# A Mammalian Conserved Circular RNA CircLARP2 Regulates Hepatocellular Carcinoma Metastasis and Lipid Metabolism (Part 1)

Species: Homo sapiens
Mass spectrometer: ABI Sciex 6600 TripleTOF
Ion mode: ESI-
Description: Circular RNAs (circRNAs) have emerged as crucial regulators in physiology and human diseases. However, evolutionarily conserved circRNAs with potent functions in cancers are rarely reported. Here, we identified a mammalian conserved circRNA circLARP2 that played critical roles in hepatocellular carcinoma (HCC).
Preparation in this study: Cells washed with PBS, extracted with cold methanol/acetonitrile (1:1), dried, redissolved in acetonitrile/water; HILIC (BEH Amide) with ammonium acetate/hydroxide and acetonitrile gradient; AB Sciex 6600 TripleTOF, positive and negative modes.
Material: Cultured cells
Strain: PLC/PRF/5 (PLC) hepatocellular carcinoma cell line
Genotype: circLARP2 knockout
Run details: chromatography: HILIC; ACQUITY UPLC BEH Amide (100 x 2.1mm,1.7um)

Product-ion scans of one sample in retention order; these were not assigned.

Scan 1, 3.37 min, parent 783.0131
140.9756[33%]|391.2190[67%]|392.2230[33%]|409.2198[33%]|657.3278[33%]|696.4551[100%]|696.4921[33%]|753.3664[33%]|765.3620[33%]|770.4200[67%]|770.4551[67%]|770.4785[67%].

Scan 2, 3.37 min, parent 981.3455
128.8952[13%]|657.2593[13%]|695.6284[13%]|695.9805[13%]|696.4439[13%]|696.4847[40%]|782.4872[13%]|783.4859[27%]|783.5134[40%]|921.4025[13%]|921.4494[27%]|921.4963[27%]|943.4648[13%]|945.4556[27%]|945.4902[100%]|946.4928[13%]|963.0479[13%]|963.4666[13%]|964.4568[13%]|981.3481[13%].

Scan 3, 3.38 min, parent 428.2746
70.9469[100%]|87.9719[100%]|89.9652[100%]|142.9730[100%]|195.9604[100%]|195.9762[100%]|299.9818[100%]|398.2653[100%].

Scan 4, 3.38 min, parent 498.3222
70.9433[33%]|87.9772[67%]|89.9692[100%]|123.9472[33%]|125.9482[67%]|140.9789[100%]|142.9747[100%]|193.9768[67%]|195.9742[67%]|197.9719[33%]|246.9689[33%]|246.9821[33%]|248.9758[100%]|250.9663[33%]|299.9891[33%]|300.9829[33%]|301.9759[33%]|302.9631[33%]|302.9876[33%]|303.9888[67%]|352.9890[33%]|354.9691[33%]|356.9786[67%]|407.9927[67%]|409.9819[33%].

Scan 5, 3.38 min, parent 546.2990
195.9722[50%]|197.9739[50%]|208.8387[50%]|264.7767[50%]|266.8086[100%]|271.2128[50%]|271.2290[100%]|354.9770[50%]|496.3162[100%]|496.3287[50%].

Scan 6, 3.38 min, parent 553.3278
197.9699[50%]|271.2220[100%]|356.9813[100%].

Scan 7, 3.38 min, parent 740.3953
688.5493[100%].

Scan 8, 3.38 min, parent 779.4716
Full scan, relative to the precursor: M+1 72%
94.9285[100%]|523.2007[100%].

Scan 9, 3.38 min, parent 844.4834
92.9294[40%]|520.5846[20%]|578.5630[60%]|592.5340[20%]|594.5195[20%]|712.4166[20%]|728.4186[20%]|757.4755[20%]|779.4163[80%]|779.4752[100%]|806.4039[20%]|806.4797[20%]|808.4162[20%]|808.4681[20%]|808.5081[60%].

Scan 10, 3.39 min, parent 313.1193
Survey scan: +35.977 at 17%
134.0523[50%]|148.0766[50%]|174.0558[50%]|241.1344[50%]|251.1066[50%]|254.1081[50%]|258.9173[100%]|269.1226[50%]|275.1120[50%]|285.1182[50%].

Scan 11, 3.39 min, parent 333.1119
46.9959[20%]|91.9647[20%]|110.0274[20%]|122.0274[20%]|128.0320[100%]|149.0700[20%]|150.0426[20%]|165.0546[20%]|193.0620[40%]|198.0549[20%]|241.0602[40%]|258.9264[40%].

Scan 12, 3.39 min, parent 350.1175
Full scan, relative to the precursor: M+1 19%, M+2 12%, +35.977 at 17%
41.9937[35%]|42.0000[100%]|82.0164[17%]|83.0274[35%]|91.0547[87%]|95.0230[17%]|97.0360[17%]|117.0334[35%]|123.0524[17%]|128.0352[17%]|137.0690[35%]|154.1024[35%]|158.0610[35%]|167.0608[17%]|227.0712[35%]|229.1339[69%]|230.1368[17%]|241.0558[17%]|266.0838[17%].

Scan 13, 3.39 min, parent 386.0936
42.0010[80%]|91.0601[40%]|137.0674[20%]|141.0340[20%]|154.0990[40%]|158.0592[60%]|158.0716[20%]|229.1382[100%]|272.1392[60%]|291.2053[20%]|352.2238[20%].

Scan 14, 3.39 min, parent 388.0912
41.9973[33%]|74.0224[33%]|97.0374[33%]|158.0592[33%]|229.1360[100%]|231.1376[33%]|272.1322[33%].

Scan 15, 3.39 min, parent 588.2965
92.9266[16%]|96.9599[16%]|229.1297[16%]|262.7730[16%]|266.8018[16%]|280.7481[16%]|288.7694[16%]|293.9669[16%]|465.2876[16%]|508.3273[100%]|508.3653[16%]|544.3138[16%]|552.1968[16%].

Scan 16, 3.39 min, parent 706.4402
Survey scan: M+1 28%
318.7455[33%]|508.3368[67%]|588.2799[100%]|619.3665[33%]|619.3979[33%]|619.4260[33%]|706.4359[33%].

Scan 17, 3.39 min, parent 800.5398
594.5366[25%]|619.3945[25%]|699.4804[50%]|706.4135[25%]|713.4933[50%]|713.5084[25%]|800.5331[100%].

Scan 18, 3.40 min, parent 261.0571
139.0569[67%]|144.8728[100%].

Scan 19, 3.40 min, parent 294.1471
78.9546[100%]|79.9516[100%]|146.8651[100%].

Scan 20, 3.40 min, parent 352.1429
41.9982[33%]|96.9544[33%]|116.0489[33%]|138.0529[33%]|144.8779[100%]|164.9842[33%]|316.1618[33%].

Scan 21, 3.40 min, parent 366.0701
120.9742[50%]|329.9174[50%]|353.0497[100%].

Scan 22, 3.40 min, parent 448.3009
94.9230[100%]|154.8727[100%]|182.0331[100%]|303.9741[100%]|412.2013[100%]|430.0056[100%].

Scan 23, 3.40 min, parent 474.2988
92.9253[20%]|134.0539[20%]|135.0433[20%]|143.0452[100%]|148.8608[20%]|150.8855[40%]|153.0020[20%]|179.0463[40%]|208.8407[20%]|210.8416[20%]|457.0229[20%]|457.9155[20%]|474.2964[20%].

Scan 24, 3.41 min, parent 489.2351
87.9745[67%]|123.9488[33%]|140.9773[33%]|142.9713[100%]|189.0765[33%]|193.9827[33%]|195.9703[67%]|197.9739[67%]|248.9891[67%]|250.9753[67%]|299.9696[33%]|301.9734[33%]|303.9668[33%]|303.9864[67%]|305.9716[33%]|459.2304[100%].

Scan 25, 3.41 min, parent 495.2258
87.9745[4%]|94.9244[4%]|116.0701[12%]|140.9739[4%]|144.9658[4%]|148.0424[4%]|163.0945[12%]|170.0306[12%]|193.9769[4%]|290.1297[4%]|293.0786[4%]|299.9867[4%]|334.1010[4%]|334.1215[4%]|360.1209[4%]|407.2098[4%]|451.2049[100%]|452.2024[8%]|453.1590[4%]|459.2365[15%].

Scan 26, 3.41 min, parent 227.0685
94.9244[100%].

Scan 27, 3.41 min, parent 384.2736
87.9785[100%]|92.9226[100%]|140.9856[100%]|195.9703[100%]|250.9842[100%].

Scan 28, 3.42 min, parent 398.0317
113.0263[33%]|140.9723[33%]|352.0261[100%].

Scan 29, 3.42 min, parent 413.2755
73.0404[12%]|130.0928[35%]|134.0458[12%]|135.0302[24%]|208.1387[12%]|241.0776[12%]|255.0834[100%]|256.0651[12%]|257.0914[12%]|312.2613[12%]|352.0340[24%]|375.1021[12%]|375.1211[12%].

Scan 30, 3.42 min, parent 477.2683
88.0391[33%]|130.0832[67%]|135.0318[33%]|179.0801[33%]|255.0879[100%]|304.0697[33%]|413.2489[33%]|413.2832[33%]|433.2372[33%]|447.2142[33%]|460.0709[33%]|477.2725[100%].

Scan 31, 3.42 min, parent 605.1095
113.0233[20%]|140.9739[20%]|193.9671[20%]|195.9703[20%]|354.9903[20%]|409.9677[20%]|429.0679[40%]|429.0825[60%]|436.4663[20%]|579.3406[20%]|579.3677[60%]|579.3948[100%]|579.4083[20%]|580.3726[20%]|605.1050[20%].

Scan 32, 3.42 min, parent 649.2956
429.0621[25%]|563.3203[25%]|579.3779[25%]|615.2435[25%]|619.2686[50%]|649.2900[100%].

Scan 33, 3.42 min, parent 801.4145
579.3779[16%]|619.2791[16%]|649.2935[16%]|649.3508[16%]|650.3860[16%]|700.4842[16%]|801.4080[100%].

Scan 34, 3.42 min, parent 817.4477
649.2792[50%]|714.4808[50%]|782.3889[50%]|801.4120[100%]|802.3789[50%].

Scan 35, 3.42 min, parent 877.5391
94.9230[20%]|626.4998[20%]|782.4989[20%]|817.3983[20%]|817.4505[40%]|817.4666[40%]|817.5228[20%]|818.4310[40%]|818.4512[20%]|877.5444[100%].

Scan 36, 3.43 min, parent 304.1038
92.0254[3%]|108.0174[3%]|135.0302[100%]|136.0346[17%]|172.0613[5%]|267.0796[3%]|268.0726[12%].

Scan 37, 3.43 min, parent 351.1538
129.1027[100%]|255.2249[100%]|272.0697[100%]|293.0595[100%].

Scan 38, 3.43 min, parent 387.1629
135.0351[100%]|143.0470[100%]|163.1071[100%]|181.1224[100%]|197.9680[100%]|265.0832[100%]|343.1586[100%].

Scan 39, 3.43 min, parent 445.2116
140.9740[25%]|142.9680[25%]|193.9808[50%]|195.9742[100%]|246.9734[25%]|248.9670[25%]|248.9980[25%]|250.9731[25%]|299.9819[25%]|301.9808[50%]|303.9693[25%]|305.9618[25%]|345.1084[25%]|415.1908[25%].

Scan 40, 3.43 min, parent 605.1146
85.0303[33%]|87.9733[67%]|89.9719[33%]|95.0161[33%]|140.9723[33%]|140.9806[33%]|142.9663[33%]|261.1220[33%]|272.0767[67%]|272.9489[33%]|353.9904[33%]|356.9814[33%]|407.9560[33%]|408.9925[67%]|410.9785[33%]|429.0680[100%]|436.4810[67%]|586.9551[33%].
